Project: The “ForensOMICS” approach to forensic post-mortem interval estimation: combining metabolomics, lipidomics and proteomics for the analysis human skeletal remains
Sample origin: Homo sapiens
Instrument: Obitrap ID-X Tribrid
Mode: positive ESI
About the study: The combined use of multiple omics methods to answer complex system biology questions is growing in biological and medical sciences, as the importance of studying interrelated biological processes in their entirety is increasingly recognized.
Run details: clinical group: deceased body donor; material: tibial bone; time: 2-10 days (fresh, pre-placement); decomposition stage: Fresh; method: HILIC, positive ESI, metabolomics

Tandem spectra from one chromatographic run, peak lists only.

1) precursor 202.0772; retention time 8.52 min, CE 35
202.077:10000, 102.091:525, 147.835:347, 59.990:334, 181.028:294, 87.036:286

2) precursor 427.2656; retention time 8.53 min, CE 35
115.086:10000, 72.080:9038, 70.065:8198, 129.102:6553, 127.022:5269, 132.034:4683, 175.862:4561, 184.080:4517

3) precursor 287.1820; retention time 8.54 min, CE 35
287.182:10000, 70.065:6255, 252.145:5054, 238.831:2620, 96.071:2438, 60.082:2389, 143.048:2255, 169.789:2170

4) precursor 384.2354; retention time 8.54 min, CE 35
384.235:10000, 98.060:3015, 117.090:1914, 367.722:1853, 371.303:1750, 70.065:1720, 202.162:1542, 108.976:1376

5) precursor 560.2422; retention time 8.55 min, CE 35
560.242:10000, 361.147:936, 362.179:740, 418.168:389, 121.981:275, 104.101:270, 74.932:255, 91.080:240, 120.111:240

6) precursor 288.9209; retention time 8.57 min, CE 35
171.137:10000, 90.976:7388, 220.934:5005, 57.070:4304, 148.009:3118, 160.852:2937, 147.837:2932, 146.149:2881, 221.004:2776

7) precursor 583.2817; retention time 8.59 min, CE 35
424.182:10000, 296.123:8994, 367.161:8994, 495.219:7251, 285.155:1454, 268.128:1127, 226.118:1088, 516.898:1046, 339.166:983, 542.124:939, 392.695:932, 171.075:881, 181.059:854, 130.162:834

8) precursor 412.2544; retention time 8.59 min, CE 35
242.149:10000, 129.102:7036, 286.982:3655, 182.819:3250, 133.871:3193, 147.059:3159, 407.117:2927, 377.947:2759, 382.682:2659, 271.204:2595

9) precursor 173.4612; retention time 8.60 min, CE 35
173.458:10000, 55.542:5337, 53.467:4944, 51.505:4856, 84.842:4832, 53.486:4771, 57.741:4688, 54.714:4602, 65.185:4585, 71.086:4434, 51.506:4258, 57.013:4133

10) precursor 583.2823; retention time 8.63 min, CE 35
424.182:10000, 495.217:6602, 367.160:5859, 296.123:5054, 89.059:3298, 282.278:3076, 440.072:2284, 356.704:2172, 145.070:2010, 210.826:2010, 513.045:1985, 479.092:1880, 83.879:1832, 99.016:1808

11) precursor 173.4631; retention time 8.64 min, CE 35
173.464:10000, 138.054:3721, 52.782:3584, 145.002:3560, 57.075:3333, 89.668:3223, 62.164:2935

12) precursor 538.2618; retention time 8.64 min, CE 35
89.059:10000, 133.086:7568, 367.159:7324, 285.154:6157, 344.959:5342, 177.111:5264, 483.165:5186, 221.150:4917, 384.934:4766

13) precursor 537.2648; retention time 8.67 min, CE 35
282.278:10000, 133.085:9219, 296.123:6855, 339.202:6704, 363.166:6675, 448.181:6045, 89.059:5464, 463.436:5264, 532.459:5132, 204.021:4399

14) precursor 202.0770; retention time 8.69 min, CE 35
202.077:10000, 146.189:381, 102.091:338, 86.060:321, 91.129:320, 81.991:293

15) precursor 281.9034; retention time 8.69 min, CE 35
147.361:10000, 147.370:8892, 90.976:8535, 173.458:8057, 147.352:6816, 173.465:5591, 147.343:5576, 147.725:4934, 257.754:4883, 89.498:4688, 123.011:4663, 130.789:4634, 145.499:4609, 115.325:4260

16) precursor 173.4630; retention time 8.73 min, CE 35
173.466:10000, 70.065:9623, 166.765:5991, 70.019:5841, 52.785:5243, 157.985:5084, 65.108:5033, 73.187:4925, 77.384:4743

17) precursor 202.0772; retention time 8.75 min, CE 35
202.077:10000, 173.463:1292, 102.091:366, 175.627:330, 90.427:327, 136.520:319, 79.747:318, 98.701:311, 57.850:299, 86.804:292, 155.674:274, 172.532:273, 56.026:264, 61.622:259

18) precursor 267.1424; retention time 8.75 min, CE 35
267.142:10000, 173.457:4241, 107.382:2747, 56.988:2686, 59.289:2625, 96.110:2472, 90.259:2430, 260.442:2404, 88.596:2308, 101.560:2297, 163.425:2246, 78.538:2140, 90.786:2134, 79.631:2115

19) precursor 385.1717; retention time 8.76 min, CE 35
70.065:10000, 324.325:7402, 187.107:4277, 72.915:2739, 187.823:2622, 155.153:2457, 281.956:2445, 159.843:2390, 115.970:2373

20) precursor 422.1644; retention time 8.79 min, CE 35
422.164:10000, 404.154:1725, 392.154:950, 325.873:751, 84.118:579, 215.793:561, 240.994:553, 208.978:504

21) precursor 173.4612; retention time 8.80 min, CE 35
95.018:10000, 83.971:9883, 141.178:9722, 130.903:9326, 119.863:8853

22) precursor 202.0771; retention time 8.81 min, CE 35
202.077:10000, 147.357:1042, 173.459:740, 147.375:587, 147.349:581, 147.366:503, 115.306:391, 108.320:390, 147.341:387, 147.384:375, 124.580:367, 147.391:346, 53.691:335, 56.375:334

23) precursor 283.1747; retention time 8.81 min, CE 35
70.065:10000, 265.275:1722, 96.975:1650, 180.872:1572, 149.871:1552

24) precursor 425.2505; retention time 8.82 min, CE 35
425.251:10000, 70.065:9727, 129.101:6216, 410.431:4290, 200.139:4089, 199.004:4014, 90.976:3765, 387.834:3760, 84.044:3716, 282.695:3706, 93.089:3596, 93.938:3545, 367.262:3396, 126.020:3347

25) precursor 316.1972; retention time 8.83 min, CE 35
72.080:10000, 157.097:8008, 200.102:5015, 220.246:3445, 239.946:3352, 82.028:3284

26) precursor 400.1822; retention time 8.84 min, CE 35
70.065:10000, 199.070:5361, 221.145:4871, 280.078:4668, 132.043:4565, 350.721:4353, 223.939:4302, 185.988:4272, 143.174:4241, 312.062:4192, 367.949:4092, 224.286:4089, 290.292:3940, 288.206:3933

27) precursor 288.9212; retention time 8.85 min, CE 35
90.976:10000, 57.070:8066, 171.137:8057, 220.934:3540, 114.916:2756

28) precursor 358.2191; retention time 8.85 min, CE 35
358.219:10000, 70.065:2166, 112.087:1885, 72.081:1831, 149.058:1298, 76.903:1202, 313.109:1200, 291.061:1146, 111.152:1130, 212.051:1099, 69.065:1067

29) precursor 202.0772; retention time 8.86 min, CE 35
202.077:10000, 106.140:438, 102.091:421, 139.180:396, 62.027:351, 119.057:338, 145.945:333, 90.018:306

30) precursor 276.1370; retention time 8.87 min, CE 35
74.060:10000, 212.139:5806, 72.080:4944, 56.049:4907, 129.102:4492, 103.033:3965, 276.136:3650, 76.890:3008

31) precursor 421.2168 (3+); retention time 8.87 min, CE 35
421.217:10000, 216.922:1127, 325.873:974, 173.461:809, 147.353:742, 226.951:695, 147.363:629, 147.382:557, 890.027:475, 147.373:471, 279.872:438, 353.461:417, 342.173:403, 383.376:394

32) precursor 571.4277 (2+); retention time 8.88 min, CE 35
173.464:10000, 133.085:3013, 173.455:1979, 319.799:1183, 203.796:1179, 255.031:1176, 173.533:1125, 142.070:1050, 122.105:991, 122.476:977, 113.041:900, 133.044:847, 123.361:836, 126.065:826

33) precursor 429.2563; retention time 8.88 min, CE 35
429.256:10000, 322.345:1960, 185.091:1824, 152.960:1698, 263.169:1617, 325.960:1609, 259.280:1553, 70.073:1550, 214.170:1451, 70.029:1447, 229.108:1392

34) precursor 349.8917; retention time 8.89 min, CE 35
90.976:10000, 281.904:1588, 151.096:1245, 112.014:870

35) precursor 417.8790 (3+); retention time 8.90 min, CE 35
281.903:10000, 173.465:2021, 173.457:1971, 226.951:1472, 158.964:1387, 332.687:959, 210.237:944, 185.796:923, 237.538:908, 166.363:883, 149.898:856, 140.358:813, 121.636:809, 141.548:778

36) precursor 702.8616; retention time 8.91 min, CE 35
226.951:10000, 362.925:4849, 158.963:3711, 90.976:3564, 430.912:2343, 294.938:1004

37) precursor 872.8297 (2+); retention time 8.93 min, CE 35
226.951:10000, 430.913:4971, 362.926:3884, 173.463:2847, 158.963:2637, 702.862:1847, 566.887:1754, 498.901:1431, 634.875:1305, 770.850:1172, 838.837:973, 906.825:715, 294.938:626, 974.812:307

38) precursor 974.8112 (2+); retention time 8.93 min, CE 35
226.951:10000, 430.913:5010, 362.925:3701, 566.886:2646, 158.963:2280, 498.900:2101, 634.873:1805, 702.861:1302, 294.938:651, 770.848:598, 173.456:506, 906.820:501, 173.466:421, 838.834:384

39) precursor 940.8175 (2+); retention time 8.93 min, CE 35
226.951:10000, 430.912:4614, 362.925:4058, 158.963:2369, 173.461:2233, 498.899:1661, 566.886:1611, 838.831:1473, 702.860:1395, 770.846:1388, 634.873:1152, 906.815:856, 974.805:795, 1042.791:683

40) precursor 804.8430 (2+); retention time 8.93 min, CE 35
226.951:10000, 430.913:4226, 362.926:3447, 158.963:2190, 566.887:1542, 702.863:1368, 634.874:1296, 770.849:1232, 498.901:1053, 294.938:555, 173.460:369, 838.837:350, 147.352:335, 147.361:334

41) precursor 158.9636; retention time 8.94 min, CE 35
90.976:10000

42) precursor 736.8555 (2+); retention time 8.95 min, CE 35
226.951:10000, 362.926:3264, 430.913:3040, 158.963:2681, 566.887:1344, 702.862:965, 498.900:942, 634.873:661, 294.938:510, 173.460:385, 770.850:362

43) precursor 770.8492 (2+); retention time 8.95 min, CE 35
226.951:10000, 430.913:5508, 362.925:4646, 158.963:2881, 498.900:1315, 566.886:634, 294.938:512

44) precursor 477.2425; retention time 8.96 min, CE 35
477.241:10000, 376.195:2336, 433.216:1311, 277.125:469, 334.148:401, 319.173:325, 378.173:284, 321.152:281, 340.793:190, 381.872:182, 164.086:177, 402.212:175, 107.144:166, 82.877:154

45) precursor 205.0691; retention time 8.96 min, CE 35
205.069:10000, 147.354:5664, 173.464:4746, 147.364:3887, 147.374:2771, 147.384:2544, 54.806:2170, 147.335:2156, 69.935:2095, 147.343:2074, 173.456:2020, 194.347:1995, 161.734:1908, 73.802:1852

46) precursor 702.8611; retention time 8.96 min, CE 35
226.952:10000, 158.965:4412, 362.928:4309, 90.977:3818, 430.916:1879, 294.940:916

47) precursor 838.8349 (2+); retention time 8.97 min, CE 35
226.951:10000, 430.913:5405, 362.925:3418, 158.963:2386, 498.899:1895, 566.886:1658, 634.873:651, 294.938:540, 702.860:411, 770.846:320

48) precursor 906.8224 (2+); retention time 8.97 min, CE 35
226.951:10000, 430.912:5000, 362.925:3667, 498.899:2566, 158.963:2378, 566.886:2192, 634.873:973, 702.859:774, 294.938:483, 770.847:445, 838.832:378, 173.464:318

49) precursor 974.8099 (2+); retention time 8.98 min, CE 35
226.951:10000, 430.913:5552, 362.925:4097, 566.886:3140, 498.899:2268, 158.963:2212, 634.873:1781, 702.860:1362, 173.461:836, 294.938:623, 770.847:548, 906.820:508, 838.834:461, 1042.796:329

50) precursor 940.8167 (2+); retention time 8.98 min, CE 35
226.951:10000, 430.912:4690, 362.925:3643, 158.963:2363, 173.463:1989, 498.899:1898, 566.886:1833, 770.845:1744, 702.859:1425, 906.819:1356, 838.832:1143, 634.873:1056, 974.804:745, 294.938:678

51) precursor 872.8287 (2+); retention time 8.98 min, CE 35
226.951:10000, 430.912:4727, 362.925:3845, 158.963:2842, 173.462:2235, 566.886:2018, 702.860:1899, 498.899:1499, 770.846:1310, 634.873:1298, 838.834:1235, 906.818:786, 294.937:734, 974.807:443

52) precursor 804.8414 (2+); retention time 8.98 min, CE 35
226.951:10000, 430.913:4185, 362.925:3474, 158.963:2959, 566.886:1705, 702.861:1351, 498.900:1228, 634.874:1125, 770.847:971, 838.834:792, 173.462:685, 294.938:577

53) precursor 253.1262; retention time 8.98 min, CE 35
253.126:10000, 194.089:408, 186.863:299, 86.106:283, 57.929:282

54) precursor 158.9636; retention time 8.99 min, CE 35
90.976:10000

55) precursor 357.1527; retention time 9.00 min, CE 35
357.153:10000, 293.157:1302, 70.065:1210, 125.093:781, 87.885:665

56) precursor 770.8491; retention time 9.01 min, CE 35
226.950:10000, 158.963:4133, 362.925:3994, 430.912:3845, 90.976:2423, 498.899:569, 294.938:512

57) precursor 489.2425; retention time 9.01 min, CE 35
489.243:10000, 216.922:5951, 90.976:4053, 226.950:3575, 80.947:2753, 323.218:2182, 385.461:2124, 347.936:2045, 85.962:1938, 212.076:1887, 227.017:1887, 403.855:1872, 83.011:1803, 72.051:1775

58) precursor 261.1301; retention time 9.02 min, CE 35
261.130:10000, 173.462:5015, 250.247:1003, 196.296:934, 147.560:933, 93.136:916, 159.244:903, 104.755:895, 82.358:878, 129.039:867, 67.634:864, 68.314:848, 84.834:836, 83.282:827

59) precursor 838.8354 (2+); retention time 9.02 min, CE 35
226.950:10000, 430.912:6372, 362.925:3538, 158.963:2407, 498.899:2094, 566.885:1968, 634.872:776, 294.937:516

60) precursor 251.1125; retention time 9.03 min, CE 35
251.113:10000, 98.984:7119, 110.071:6689, 59.049:6050

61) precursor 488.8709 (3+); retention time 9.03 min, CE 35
226.950:10000, 216.922:8810, 147.356:3740, 173.460:3064, 158.963:2999, 147.347:2228, 147.366:2199, 147.338:2165, 263.917:1978, 820.968:1907, 147.374:1859, 421.217:1851, 544.839:1723, 191.839:1621

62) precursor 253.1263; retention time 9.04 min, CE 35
253.126:10000, 184.888:4883, 98.984:3533, 84.081:2448, 139.910:2167

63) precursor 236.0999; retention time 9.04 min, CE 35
173.461:10000, 125.219:2549, 189.478:2517, 56.124:2301, 209.536:2269, 77.819:2249, 214.487:2246, 104.683:2196, 188.276:2183

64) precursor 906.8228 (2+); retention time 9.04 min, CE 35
226.951:10000, 430.913:5576, 362.925:4053, 498.899:2864, 566.886:2683, 158.963:2367, 634.874:1009, 702.861:976, 173.460:941, 1438.931:451, 1731.499:435, 1181.893:431, 1587.271:422, 1073.031:407

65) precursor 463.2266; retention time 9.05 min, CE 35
463.227:10000, 418.168:1094, 265.126:1067, 461.317:514, 296.753:506, 330.699:478, 431.182:469, 376.449:455, 97.902:446, 377.214:441, 77.004:417, 121.010:416

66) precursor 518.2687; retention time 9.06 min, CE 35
518.270:10000, 319.173:612, 97.100:525, 405.491:472, 455.137:450, 175.832:448, 74.076:385

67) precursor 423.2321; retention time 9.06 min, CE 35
423.232:10000, 90.976:2122, 82.944:1271, 67.973:1064, 89.059:782, 115.861:778, 287.167:714, 268.265:704, 322.901:667

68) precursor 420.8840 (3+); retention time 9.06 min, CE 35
173.457:10000, 216.922:8392, 173.466:5672, 226.950:4973, 331.904:4232, 117.987:3883, 158.963:2843, 263.917:2566, 971.131:2242, 511.231:2071, 293.035:2057, 585.021:2053, 1254.847:2047, 159.097:1944

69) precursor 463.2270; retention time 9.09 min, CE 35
463.226:10000, 265.126:1358, 117.987:1340, 152.852:1222, 192.088:1164, 365.371:1141, 72.935:1118, 85.057:1098, 94.080:1067, 103.136:981

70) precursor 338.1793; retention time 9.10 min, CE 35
338.179:10000, 277.327:635, 84.873:633, 127.157:577

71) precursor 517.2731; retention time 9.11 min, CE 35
190.161:10000, 147.060:9922, 319.174:9551, 70.917:9517, 154.178:9395, 77.905:9375, 135.933:9238, 209.958:8374

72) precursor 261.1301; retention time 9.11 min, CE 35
261.130:10000, 143.002:5723, 70.065:4783, 174.006:2971, 236.924:2561, 145.930:2444

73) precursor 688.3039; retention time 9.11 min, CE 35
688.306:10000, 89.059:3682, 133.085:2847, 226.923:2504, 301.244:2297, 158.834:2255, 590.451:2188, 244.147:2163, 342.046:1993, 89.954:1745

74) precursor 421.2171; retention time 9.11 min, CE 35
421.216:10000, 403.205:544, 90.976:303, 117.987:259, 376.195:217, 203.932:215, 259.989:199, 258.846:191, 123.045:189, 139.129:189, 160.034:185, 177.182:184, 209.149:179, 125.969:177

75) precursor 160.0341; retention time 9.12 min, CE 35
160.034:10000, 101.070:3606, 84.044:2583, 92.052:2021, 100.075:1772, 126.081:1165, 135.141:1091

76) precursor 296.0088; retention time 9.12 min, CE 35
160.034:10000, 123.020:455, 135.912:454, 107.101:396

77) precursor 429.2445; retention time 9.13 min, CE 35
129.102:10000, 346.692:5020, 207.110:4216, 424.306:4172, 400.878:4167, 214.807:3826, 143.910:3796, 160.034:3792, 149.818:3484

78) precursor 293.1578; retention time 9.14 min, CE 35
293.157:10000, 173.202:384, 101.059:352, 217.901:347, 290.278:336, 184.070:302, 71.883:292, 178.861:275

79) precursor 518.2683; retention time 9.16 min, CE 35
518.268:10000, 319.172:509, 376.195:369, 362.178:244, 419.200:210, 433.145:202, 330.866:202, 473.249:199, 75.954:195, 230.776:179

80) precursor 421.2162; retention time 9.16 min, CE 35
421.216:10000, 262.037:302, 118.158:270, 403.203:259, 90.976:239

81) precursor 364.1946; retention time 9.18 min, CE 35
364.195:10000, 160.034:5171, 269.035:765, 80.094:663, 279.848:571, 148.100:565, 172.004:560, 75.972:524

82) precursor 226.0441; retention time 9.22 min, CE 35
226.044:10000, 173.464:1562, 152.752:1290, 173.457:1284, 137.747:1182, 73.369:1133, 98.679:1133, 83.655:1097, 134.300:1051, 140.467:1028, 153.571:1025, 72.015:1002, 131.002:995, 135.229:968

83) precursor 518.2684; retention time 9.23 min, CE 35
518.268:10000, 362.338:2069, 355.018:1877, 194.196:1854, 284.794:1742, 93.982:1659, 115.872:1603, 160.101:1599, 135.952:1592, 115.966:1464, 189.834:1442, 185.810:1423

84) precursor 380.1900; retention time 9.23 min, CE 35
380.190:10000, 279.142:2009, 89.059:1324, 305.769:1075, 76.903:1019, 271.991:1016, 360.289:1014, 246.972:953

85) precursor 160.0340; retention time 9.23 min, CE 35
160.034:10000, 147.356:5229, 147.365:4036, 147.375:3267, 84.044:3213, 147.346:2900, 147.336:2520, 72.080:2512, 85.636:2367, 55.239:2316, 50.869:2288, 56.128:2166, 74.412:2146

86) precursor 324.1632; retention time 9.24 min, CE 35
324.163:10000, 166.086:307, 60.077:304, 276.976:275, 306.151:264, 290.821:245, 127.055:244, 149.006:235

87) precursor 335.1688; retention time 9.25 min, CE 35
335.168:10000, 65.014:1160, 324.291:1113, 117.079:1082, 72.054:1081, 122.834:1074, 256.100:1052

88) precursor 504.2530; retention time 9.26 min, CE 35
504.253:10000, 445.213:1329, 126.032:1317, 69.967:1205, 221.176:1073, 126.967:944

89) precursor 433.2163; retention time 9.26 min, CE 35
433.216:10000, 265.126:380, 133.085:363, 388.195:333, 415.206:330, 89.059:323, 208.105:301, 70.065:232, 210.082:229, 153.919:221, 126.139:212, 76.007:211, 75.900:210, 192.884:207

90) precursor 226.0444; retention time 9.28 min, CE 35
226.044:10000, 77.896:3379, 189.980:3167, 69.882:3130

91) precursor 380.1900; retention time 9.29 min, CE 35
380.190:10000, 336.164:1981, 164.904:1052, 279.071:1039, 72.026:1013, 286.100:942, 270.987:925, 205.203:888, 127.986:880, 123.104:861, 201.184:825
